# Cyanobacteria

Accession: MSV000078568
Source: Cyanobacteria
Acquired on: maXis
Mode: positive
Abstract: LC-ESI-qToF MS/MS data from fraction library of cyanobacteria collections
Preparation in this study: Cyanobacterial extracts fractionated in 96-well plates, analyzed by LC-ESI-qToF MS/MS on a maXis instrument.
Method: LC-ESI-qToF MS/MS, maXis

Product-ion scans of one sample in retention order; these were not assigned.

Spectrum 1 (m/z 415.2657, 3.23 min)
#m/z (Th), relative abundance
176.0768, 9
180.0953, 8
183.0703, 9
185.1326, 10
189.0965, 8
204.0732, 8
219.0931, 9
232.0710, 8
261.0891, 14
261.1213, 8
327.6513, 9
357.2488, 11
397.2640, 9
400.3044, 8
404.6554, 8
406.1754, 8
413.2560, 17
415.2638, 100

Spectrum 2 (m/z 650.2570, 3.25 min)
#m/z (Th), relative abundance
140.1055, 18
252.1404, 20
309.0950, 18
349.6722, 20
363.6539, 36
372.6662, 26
373.1670, 33
420.2995, 19
483.1497, 20
556.7060, 84
557.1998, 23
557.7053, 57
558.1965, 23
558.7026, 27
632.7684, 25
643.2776, 19
644.7568, 29
650.2524, 100

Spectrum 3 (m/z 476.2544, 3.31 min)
#m/z (Th), relative abundance
122.1016, 9
161.0975, 12
182.1497, 9
189.1266, 10
211.0464, 10
215.0933, 9
237.0946, 11
251.1141, 10
269.2463, 11
318.9840, 9
389.6723, 11
399.1505, 11
415.1411, 9
458.3065, 10
459.2726, 9
460.1730, 11
473.6896, 10
476.2516, 100

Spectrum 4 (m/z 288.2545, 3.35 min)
#m/z (Th), relative abundance
106.0859, 17
137.0595, 9
158.1207, 9
160.1329, 10
160.9333, 8
166.0636, 9
202.0681, 10
204.1841, 10
206.2055, 8
208.2166, 8
227.1975, 15
230.9506, 9
234.1465, 9
270.2825, 8
273.2101, 8
286.1828, 8
286.3105, 21
288.2526, 100

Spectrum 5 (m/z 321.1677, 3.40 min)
#m/z (Th), relative abundance
125.0976, 7
137.0223, 7
162.9715, 12
163.9851, 7
167.1684, 8
180.9843, 11
201.1328, 8
205.0925, 7
211.1101, 7
229.0913, 7
251.9917, 7
259.9585, 7
269.1060, 7
279.0890, 7
291.6803, 8
310.2190, 9
319.2214, 11
321.1676, 100

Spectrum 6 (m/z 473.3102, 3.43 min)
#m/z (Th), relative abundance
141.0895, 5
164.1038, 5
165.1034, 5
173.0949, 4
186.1253, 5
191.1769, 4
224.1002, 5
225.1054, 5
276.1748, 5
318.9736, 4
328.2499, 4
341.0984, 4
365.2306, 5
415.6729, 5
417.1105, 5
431.2606, 5
437.1824, 4
473.3078, 100

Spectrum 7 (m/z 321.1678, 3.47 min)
#m/z (Th), relative abundance
148.9381, 5
159.1208, 5
162.9716, 5
185.0273, 6
199.1452, 5
207.1071, 6
209.1526, 9
217.1299, 6
229.9177, 5
233.0730, 6
240.9878, 7
245.0773, 9
261.0799, 5
277.9341, 8
283.2046, 6
319.1331, 7
319.2280, 10
321.1686, 100

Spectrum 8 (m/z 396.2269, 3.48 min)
#m/z (Th), relative abundance
128.0759, 9
147.0761, 7
174.0258, 8
183.1263, 8
185.1329, 8
194.9323, 9
196.2043, 8
250.9662, 10
260.1289, 8
274.1479, 9
308.1336, 7
319.1302, 11
321.1743, 9
337.8826, 7
341.2788, 11
359.1516, 9
394.2148, 9
396.2264, 100

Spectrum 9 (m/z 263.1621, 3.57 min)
#m/z (Th), relative abundance
118.9402, 6
139.0145, 6
159.1133, 9
162.0869, 8
162.9852, 8
167.0347, 6
177.1588, 6
182.8985, 6
195.0573, 8
197.9728, 7
219.9544, 6
221.0568, 6
230.1168, 7
234.0523, 7
239.9781, 7
243.1705, 8
261.1304, 55
263.1621, 100

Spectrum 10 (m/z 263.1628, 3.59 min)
#m/z (Th), relative abundance
65.0503, 4
123.0118, 4
143.9933, 4
156.0329, 5
157.0614, 4
160.0889, 6
163.0589, 5
179.9630, 8
180.1009, 4
204.9502, 5
210.1340, 5
211.0699, 4
243.0278, 5
247.2220, 5
261.0638, 4
261.1280, 22
261.2436, 5
263.1613, 100

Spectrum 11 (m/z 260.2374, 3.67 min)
#m/z (Th), relative abundance
123.1154, 8
127.0731, 16
133.0811, 8
156.1471, 7
160.1113, 7
162.9774, 7
183.0682, 7
186.9297, 8
198.1351, 7
201.1017, 8
223.1608, 10
224.0226, 8
225.1799, 7
243.1268, 8
258.0782, 8
258.1038, 7
258.2784, 19
260.2361, 100

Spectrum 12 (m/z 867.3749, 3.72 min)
#m/z (Th), relative abundance
453.1664, 100
454.1680, 24
455.1682, 16

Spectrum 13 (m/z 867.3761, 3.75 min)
#m/z (Th), relative abundance
437.1852, 3
453.1679, 100
454.1690, 25
455.1667, 16
456.1716, 5

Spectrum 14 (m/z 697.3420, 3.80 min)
#m/z (Th), relative abundance
229.1530, 11
230.1579, 6
303.1187, 4
311.2437, 5
317.2910, 5
322.1216, 6
340.1371, 6
435.9807, 6
437.1905, 100
437.2522, 4
438.1951, 33
439.2058, 7
441.1996, 5
470.1988, 7
488.2684, 4
629.7252, 5
685.6589, 4
697.3458, 8

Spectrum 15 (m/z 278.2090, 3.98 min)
#m/z (Th), relative abundance
111.1159, 6
129.9226, 7
153.0367, 9
163.1554, 8
164.8963, 7
177.9969, 10
185.1273, 7
190.1255, 8
199.0748, 7
200.1039, 8
214.0468, 8
220.9371, 9
240.0685, 7
243.2231, 9
251.1463, 8
256.9062, 6
263.2355, 8
278.2094, 100

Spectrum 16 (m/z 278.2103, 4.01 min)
#m/z (Th), relative abundance
133.0650, 8
135.0005, 8
143.1321, 9
148.0042, 8
149.0204, 8
176.0530, 9
179.0977, 8
179.9613, 9
191.0244, 12
192.1382, 8
196.9322, 8
202.0510, 9
203.0963, 13
224.0671, 8
229.9927, 8
236.9474, 10
261.0826, 9
278.2086, 100

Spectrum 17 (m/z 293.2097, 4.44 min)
#m/z (Th), relative abundance
100.0419, 4
158.9677, 4
160.1350, 16
171.0508, 4
219.1405, 4
233.1824, 4
235.0975, 3
236.1183, 4
236.9355, 4
247.2125, 4
261.1409, 4
273.2206, 6
275.1972, 8
276.2004, 5
283.1275, 4
291.1438, 4
291.1894, 6
293.2087, 100

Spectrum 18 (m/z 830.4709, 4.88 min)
#m/z (Th), relative abundance
235.0791, 2
369.1887, 3
391.1191, 2
453.2090, 5
470.2249, 2
485.2117, 3
552.2663, 2
646.3485, 4
647.3417, 3
666.4385, 3
686.7054, 2
708.3529, 5
708.4054, 3
713.3832, 8
731.3833, 9
732.3904, 4
809.2823, 2
830.4653, 100

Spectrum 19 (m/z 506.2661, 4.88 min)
#m/z (Th), relative abundance
151.0706, 8
179.0443, 8
190.9262, 8
214.1775, 11
216.1803, 9
241.9394, 7
288.9264, 6
355.2838, 6
371.1634, 7
404.6682, 7
409.1406, 6
432.1443, 7
433.2496, 10
444.1464, 7
461.8048, 6
471.4134, 6
478.5487, 7
506.2637, 100

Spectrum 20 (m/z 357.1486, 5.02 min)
#m/z (Th), relative abundance
103.0401, 7
158.9677, 8
229.1216, 7
233.2462, 8
270.1586, 9
278.1488, 7
288.9192, 6
295.2093, 6
311.1806, 6
311.9113, 7
313.1779, 7
331.2172, 9
338.8711, 6
342.2391, 6
354.2476, 13
355.2472, 12
355.2802, 20
357.1481, 100

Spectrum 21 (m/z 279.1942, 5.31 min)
#m/z (Th), relative abundance
109.1193, 7
121.1031, 7
131.0912, 7
137.1411, 5
159.1157, 7
163.1535, 7
163.9724, 6
196.1427, 7
221.0418, 7
223.1626, 7
234.9330, 7
240.0704, 6
258.0718, 8
259.1344, 7
260.2024, 7
273.0053, 6
277.2606, 7
279.1920, 100

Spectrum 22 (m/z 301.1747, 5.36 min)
#m/z (Th), relative abundance
105.0722, 7
133.1040, 8
145.1009, 7
159.1004, 7
161.1277, 8
162.9734, 10
173.1287, 7
175.1476, 9
180.9884, 7
215.1457, 8
242.2864, 13
258.2836, 16
266.0390, 8
266.8512, 7
268.1370, 8
299.1758, 7
299.3196, 7
301.1722, 100

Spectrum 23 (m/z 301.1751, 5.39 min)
#m/z (Th), relative abundance
111.1137, 6
122.9696, 5
133.0993, 5
139.0753, 5
144.1101, 7
162.9695, 6
185.0514, 6
190.1132, 6
203.1219, 6
229.1936, 6
240.0950, 6
240.9884, 6
242.2771, 6
250.0680, 7
258.2812, 10
272.7191, 6
284.3575, 5
301.1735, 100

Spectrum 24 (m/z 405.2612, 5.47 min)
#m/z (Th), relative abundance
127.0348, 5
130.0312, 6
149.0251, 5
268.9424, 6
271.0255, 5
284.1659, 6
293.1229, 5
295.2256, 7
329.1658, 6
334.9067, 5
342.2824, 10
381.3718, 7
382.0756, 8
385.1278, 6
387.1667, 7
388.3412, 5
390.2457, 6
405.2607, 100

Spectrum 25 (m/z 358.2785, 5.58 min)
#m/z (Th), relative abundance
111.1115, 15
122.0679, 14
163.1373, 15
220.9347, 21
224.9617, 13
227.1239, 34
272.2622, 18
279.2026, 17
289.0989, 14
291.3265, 14
294.2771, 100
295.2910, 27
301.2128, 14
317.0812, 13
317.1911, 14
333.2225, 13
341.1860, 16
358.2755, 63

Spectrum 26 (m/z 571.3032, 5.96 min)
#m/z (Th), relative abundance
111.0404, 4
178.1057, 5
227.1434, 5
269.1538, 7
273.1368, 4
311.2575, 4
346.3119, 4
371.1613, 5
391.1668, 5
395.2001, 4
399.2143, 4
427.8527, 5
435.7809, 4
512.5709, 4
551.3052, 8
568.3516, 11
569.3110, 10
571.3012, 100

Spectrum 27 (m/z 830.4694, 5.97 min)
#m/z (Th), relative abundance
152.8495, 9
290.1968, 9
337.2423, 8
340.8373, 10
453.2106, 8
453.7234, 9
575.3254, 9
646.3290, 11
648.3701, 10
681.2253, 7
683.7575, 8
692.3713, 8
708.3439, 9
731.0591, 8
731.3974, 10
782.7966, 8
828.3217, 10
830.4668, 100

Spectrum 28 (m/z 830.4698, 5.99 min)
#m/z (Th), relative abundance
279.9219, 6
286.1194, 6
290.1702, 6
313.1570, 7
349.9740, 7
353.1460, 6
408.2205, 6
411.3065, 6
417.1598, 6
452.2176, 7
516.9473, 6
529.3199, 7
567.3532, 7
588.8528, 6
715.3961, 8
732.4144, 6
734.3934, 7
830.4691, 100

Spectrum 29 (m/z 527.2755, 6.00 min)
#m/z (Th), relative abundance
76.0883, 5
127.0330, 4
145.1012, 5
155.0674, 4
171.0587, 4
199.1116, 5
200.0929, 6
204.9389, 4
227.1258, 4
261.0833, 7
265.1639, 5
287.1527, 5
333.0056, 4
348.2151, 4
350.8906, 5
455.2601, 5
512.3149, 4
527.2740, 100

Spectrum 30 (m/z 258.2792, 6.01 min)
#m/z (Th), relative abundance
120.0802, 8
174.1149, 7
187.0523, 7
199.9575, 8
207.1756, 6
219.1050, 8
236.9967, 7
240.0705, 8
256.2637, 5
256.2993, 33
258.2783, 100
